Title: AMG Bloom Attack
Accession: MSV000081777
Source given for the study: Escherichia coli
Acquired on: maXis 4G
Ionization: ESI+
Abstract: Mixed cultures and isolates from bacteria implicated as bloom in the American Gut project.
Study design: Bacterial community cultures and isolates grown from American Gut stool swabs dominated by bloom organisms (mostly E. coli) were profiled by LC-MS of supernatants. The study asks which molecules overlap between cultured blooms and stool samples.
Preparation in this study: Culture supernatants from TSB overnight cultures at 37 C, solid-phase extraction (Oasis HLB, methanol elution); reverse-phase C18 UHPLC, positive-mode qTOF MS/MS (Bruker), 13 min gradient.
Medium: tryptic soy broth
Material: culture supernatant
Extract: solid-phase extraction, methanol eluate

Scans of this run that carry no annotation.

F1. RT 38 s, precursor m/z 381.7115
MZ: [136.0758,129.1020,215.1390,181.0978,240.1352,119.0494,91.0538,239.1504,147.0439,137.0785,84.0807,84.0443,292.1286,381.7098,343.2333,373.1983,367.2108,291.1742,129.0661]
I: [1000,268,242,149,117,110,105,94,94,83,71,63,54,49,47,39,37,37,35]

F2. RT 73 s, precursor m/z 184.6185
MZ: [86.0957,138.0650,147.1092,183.1155,95.0619,154.0226,122.0610,176.0832,162.0073,158.9351,159.9702,98.9720,99.9397,123.0851,157.0604,113.9574,144.0437,157.1288,170.9842,114.9670,120.0564,102.9530,142.9619,142.0819,110.0696]
I: [1000,247,159,147,135,120,108,100,88,84,84,80,80,80,80,76,76,76,72,68,64,60,60,56,48]

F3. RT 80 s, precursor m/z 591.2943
MZ: [591.2944,332.1461,110.0705,223.1557,251.1504,178.1356,129.1029,361.2008,333.1517,474.2517,185.0891,224.1556,244.1287,582.2816,235.0907,517.7727,424.7247,474.7561,240.1309,157.0960,411.7349,138.1274,239.1526,148.0601,379.2092,583.2882,130.1039,376.1967,252.1525,425.2220,518.2720,588.2668,581.2619,589.2767,460.2502,508.7713]
I: [1000,463,353,321,220,219,160,142,115,111,93,91,83,82,81,70,68,66,62,57,55,55,54,51,49,46,45,44,40,39,37,35,35,32,31,31]

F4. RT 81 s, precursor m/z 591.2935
MZ: [591.2940,332.1441,223.1546,110.0710,178.1338,251.1503,474.2466,361.1980,333.1503,424.7179,148.0599,129.1013,582.2831,235.0908,240.1358,157.0988,474.7516,185.0940,84.0811,244.1291,239.1513,517.7695,425.7247,138.0658,187.1075,425.2127,508.7594,379.2076,432.2157,224.1645,111.0761,582.7932,518.2673,206.1307,344.1538,217.0807]
I: [1000,578,416,242,204,198,114,112,104,100,94,86,79,77,77,74,68,65,65,55,53,53,50,48,45,45,44,41,41,37,35,34,33,33,33,32]

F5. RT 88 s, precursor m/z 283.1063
MZ: [86.0984,84.0461,116.0754,144.0699,194.0953,120.0770,251.1540,262.1241,175.1364,84.0830,211.1306,143.1137,123.0558,129.1025,156.0737,145.0615,223.1093,198.1312,208.1233,221.1022,261.1255,158.0948,177.0170,183.1077,227.1099,182.1039,211.1548,222.1267,236.1150,229.1368,231.9476,93.0452,186.0473]
I: [1000,914,544,544,522,489,467,424,413,391,391,381,370,370,359,337,337,326,315,315,315,294,294,294,294,272,261,261,261,250,250,239,239]

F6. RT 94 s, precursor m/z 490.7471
MZ: [360.6891,361.1907,116.0711,110.0715,129.1017,361.6927,84.0807,229.1569]
I: [1000,416,135,99,90,75,42,31]

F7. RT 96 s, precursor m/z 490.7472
MZ: [360.6887,361.1898,116.0706,110.0711,361.6900,129.1023,244.1312,84.0810,226.1194,303.1561,84.0444]
I: [1000,425,122,94,88,88,42,38,33,31,31]

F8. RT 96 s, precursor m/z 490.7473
MZ: [360.6886,361.1902,116.0707,110.0713,129.1026,361.6921,84.0808]
I: [1000,408,129,125,106,92,44]

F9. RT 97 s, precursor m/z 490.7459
MZ: [360.6882,361.1895,116.0706,110.0707,129.1023,361.6892,84.0810,176.1197,303.1544]
I: [1000,384,135,105,87,65,40,33,30]

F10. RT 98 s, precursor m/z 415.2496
MZ: [219.1103,316.1872,415.2547,197.1281,183.1501,211.1451,256.1452,86.0971,237.1245,159.0918,169.1325,284.1400,310.2128,220.1144,320.1232,317.1920,125.0704,303.1032,170.0581,130.0639,110.0721,213.1609,185.1709,321.1330,283.1491,257.1489,132.0803,311.2206,244.1297,144.0814,397.2431,396.1851,318.1786,347.8685,98.0617,260.1429]
I: [1000,683,528,393,253,233,222,198,193,183,178,167,151,107,88,85,78,65,62,61,60,57,48,46,42,40,38,37,36,35,35,34,34,34,30,30]

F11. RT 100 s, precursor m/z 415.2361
MZ: [219.1106,316.1862,237.1207,197.1273,211.1454,86.0959,220.1131,183.1501,169.1342,310.2089,317.1869,320.1217,256.1432,353.1737,184.1546,159.0917,110.0704,212.1449,284.1451,125.0692,185.1652,316.1197,129.1015,238.1247,318.1679]
I: [1000,469,247,199,180,136,91,76,61,60,52,49,47,47,46,43,39,39,38,36,35,34,32,30,30]

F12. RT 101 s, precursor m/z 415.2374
MZ: [219.1117,316.1873,197.1296,237.1192,211.1440,169.1337,183.1481,86.0961,220.1107,310.2146,347.8525,353.1805,317.1841,198.1360,311.2244,284.1324,214.1276,184.1537,298.1807,318.1666,215.1327,176.0894,84.0811,261.1291,270.1706]
I: [1000,597,314,292,159,152,132,124,117,106,72,63,62,53,46,45,43,43,42,41,37,36,35,34,33]

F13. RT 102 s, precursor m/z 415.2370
MZ: [219.1116,316.1897,237.1218,197.1287,318.1655,183.1494,310.2149,169.1354,211.1424,86.0972,220.1141,353.1739,129.1048,213.1258,270.1830,244.1276,215.1322,318.6674,212.1463,413.2206,298.1687,214.1278,116.0730,319.1719,244.1672,84.0816,98.0613]
I: [1000,490,293,280,158,144,118,100,99,98,73,66,55,48,46,45,43,41,38,38,37,33,33,33,32,31,31]

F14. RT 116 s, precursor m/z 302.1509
MZ: [302.1527,205.0983,86.0954,197.1299,188.0720,116.0697,84.0789,157.1365,146.0589,136.0716,84.0430,115.0888,256.1473,131.1105,129.1001,185.1272,251.7375,147.0589,127.0877,189.0767,281.1125,227.1124,198.1297,244.1392,159.0764,225.1163,159.0943,126.0560,244.1606,136.0897,206.0993,251.1535,130.0681,183.1079,268.0913,101.0771]
I: [1000,341,225,164,132,125,106,90,57,50,45,37,35,33,31,29,28,28,26,24,24,24,23,21,21,21,20,19,19,19,19,19,18,18,18,18]

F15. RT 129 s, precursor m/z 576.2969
MZ: [314.1703,576.2963,217.1194,110.0707,266.1241,419.7180,155.0924,235.1183,428.2136,331.1613,363.1767,315.1735,468.2447,120.0804,420.2200,245.1284,249.0968,207.1229,405.7224,573.3126,84.0436,101.0706,468.7460,226.1185,500.2368,166.0606,213.1205,259.1354,217.0857,267.1297,218.1256,195.1095,237.1253,252.1454,181.0981,524.3084]
I: [1000,536,428,357,298,291,288,255,194,192,159,158,151,148,144,139,132,83,83,79,77,76,71,67,66,65,63,61,54,48,47,41,41,40,40,38]

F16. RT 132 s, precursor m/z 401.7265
MZ: [244.1296,84.0805,147.0762,299.2083,136.0757,129.1018,227.1028,130.0497,396.2604,245.1313,261.1230,281.1975,181.1333,233.1284,155.1176,183.1494,200.1395,84.0440,182.1301,282.1821,101.1073,183.1137,271.2113,115.0869,300.2107,172.1449,247.1440]
I: [1000,420,325,252,236,194,162,130,122,116,110,89,82,76,63,58,52,51,48,47,45,40,39,38,36,36,32]

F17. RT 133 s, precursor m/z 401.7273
MZ: [244.1299,84.0807,147.0766,299.2088,136.0757,227.1031,129.1022,245.1336,396.2614,261.1239,130.0502,338.8484,233.1289,181.1338,281.1984,183.1483,155.1176,300.2113,200.1396,282.1835,101.1070,266.1693]
I: [1000,297,267,219,179,152,122,122,114,107,97,88,74,72,70,53,37,36,35,34,34,31]

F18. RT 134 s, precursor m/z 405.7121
MZ: [136.0755,244.1299,129.1028,181.0971,147.0768,147.0446,91.0539,119.0489,137.0783,391.2000,84.0802,130.0508,84.0443,120.0815,245.1320,292.1300,227.1030,239.1514,405.7141,101.0701]
I: [1000,409,152,147,118,107,98,97,76,75,74,69,61,57,56,55,52,45,45,36]

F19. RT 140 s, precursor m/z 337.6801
MZ: [244.1299,143.1182,233.1294,147.0766,171.1131,130.0500,261.1245,227.1030,245.1330,136.0757,84.0441,268.1668,144.1206]
I: [1000,653,187,182,163,146,144,125,98,89,55,44,42]

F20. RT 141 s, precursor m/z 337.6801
MZ: [244.1299,143.1181,147.0763,233.1299,130.0503,171.1132,261.1236,136.0762,227.1032,245.1346,84.0437,120.0806,144.1209,268.1671]
I: [1000,734,193,189,160,145,128,126,111,105,75,68,50,48]

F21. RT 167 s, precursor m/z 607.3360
MZ: [230.1144,155.0825,136.0761,183.1492,213.1614,185.1654,217.1342,86.0969,231.1190,337.2246,259.1562,365.2189,594.3298,287.1519,127.0856,213.0897,245.1296,120.0806,133.0605,231.1589,233.1293,376.2218,240.1711,261.1272,408.1938]
I: [1000,186,186,139,128,127,121,101,100,91,90,83,83,68,62,61,60,57,50,44,39,38,34,32,31]

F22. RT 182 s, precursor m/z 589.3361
MZ: [326.2095,236.1391,151.0508,184.0770,264.1360,229.1555,219.1131,327.2107,163.0519,245.1152,86.0978,347.1341,152.0355,319.1463,230.1139,230.1616,237.1323,265.1406,215.1401,134.0241,181.0616,129.0685,363.2158,116.0692,120.0783,195.1096]
I: [1000,421,304,302,285,271,239,187,187,97,94,93,88,84,66,65,60,47,40,39,36,36,34,33,32,30]

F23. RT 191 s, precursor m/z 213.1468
MZ: [213.1477,185.1690,143.9986,211.1446,86.0970,99.0876,167.0573,84.9483,110.0583,183.1502,177.1023,87.0989,84.9621,169.1029,179.1351,185.0661,110.9740]
I: [1000,63,44,35,29,29,28,26,22,21,20,19,18,18,18,13,9]

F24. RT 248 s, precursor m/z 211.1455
MZ: [211.1465,86.0962,183.1530,154.0715,98.0604,114.0940,202.0246,138.1217,182.0947,166.1190,168.0762,137.0863,149.9430,184.1399,185.1601,141.9946,169.9933,126.0741,131.9276,87.0998,168.1216,187.0300,114.8787]
I: [1000,163,69,63,46,45,34,33,29,28,28,27,24,24,24,22,22,21,21,19,17,15,11]

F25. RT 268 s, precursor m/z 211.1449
MZ: [211.1467,86.0975,138.1299,139.1332,183.1534,114.0909,110.0678,155.1510,98.0597,114.1242,194.0336,128.9656,112.0260,154.0757,90.9000,150.9271,208.8561,191.0388,116.0943,138.1120,127.0896,156.1599,153.1015]
I: [1000,183,82,54,53,50,44,41,37,37,36,31,30,30,28,28,26,24,22,22,19,18,16]

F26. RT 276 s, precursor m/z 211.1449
MZ: [211.1462,86.0960,114.0858,183.1474,98.0598,147.9985,154.0743,127.0917,196.0822,88.9485,186.9863,150.0893,132.0677,138.0712,155.0777,185.0738,149.9324,98.0277,149.0176,121.1561,186.9302]
I: [1000,141,103,70,65,50,41,35,29,25,25,24,23,23,23,23,20,18,17,14,12]

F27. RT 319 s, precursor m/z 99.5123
MZ: [97.0109,88.0061,96.0086,77.9983,98.0107]
I: [1000,341,216,188,165]

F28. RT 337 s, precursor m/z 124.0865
MZ: [124.0883,106.0729,74.9333,84.9579,100.0249,97.0225,119.9553]
I: [1000,217,150,142,112,101,75]

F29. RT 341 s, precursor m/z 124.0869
MZ: [124.0847,106.0742,104.0565,84.9592,112.9503,115.9660,82.9248,90.9437]
I: [1000,185,73,66,63,60,43,40]

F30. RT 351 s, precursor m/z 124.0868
MZ: [124.0851,116.9689,122.0833,113.9624,106.0730,82.0542]
I: [1000,137,110,91,72,61]

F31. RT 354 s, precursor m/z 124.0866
MZ: [124.0870,106.0723]
I: [1000,106]

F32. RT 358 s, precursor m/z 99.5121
MZ: [97.0076,98.0101,88.0038,88.0163,87.0011,89.0034,83.9963]
I: [1000,231,181,131,127,104,100]

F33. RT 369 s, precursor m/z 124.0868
MZ: [124.0851,80.0467,116.9753,106.0683,115.9631]
I: [1000,96,81,51,51]

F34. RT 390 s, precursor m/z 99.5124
MZ: [97.0097,88.0011,78.9973,98.0027,89.0030,96.0132]
I: [1000,284,155,155,113,87]

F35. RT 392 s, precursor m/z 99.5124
MZ: [97.0098,88.0035,89.0005,78.9984,98.0042,97.0874,86.9410,92.9367,97.0733,74.9401,97.1074]
I: [1000,229,229,99,95,88,76,76,69,61,46]

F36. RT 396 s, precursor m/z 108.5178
MZ: [97.0096,106.0148,96.0097,88.0045,78.9987]
I: [1000,620,166,130,109]

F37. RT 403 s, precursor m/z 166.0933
MZ: [124.0876,120.0807,84.9574,118.9492,148.0372,103.0502]
I: [1000,343,219,83,83,50]

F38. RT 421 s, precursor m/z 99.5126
MZ: [97.0079,98.0106,78.9997,97.0639]
I: [1000,91,73,65]

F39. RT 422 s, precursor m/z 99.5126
MZ: [97.0097,88.0040,78.9996,97.0602,90.9484]
I: [1000,373,131,127,97]

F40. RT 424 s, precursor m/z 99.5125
MZ: [97.0089,99.5113,88.0018,96.0092]
I: [1000,277,155,108]
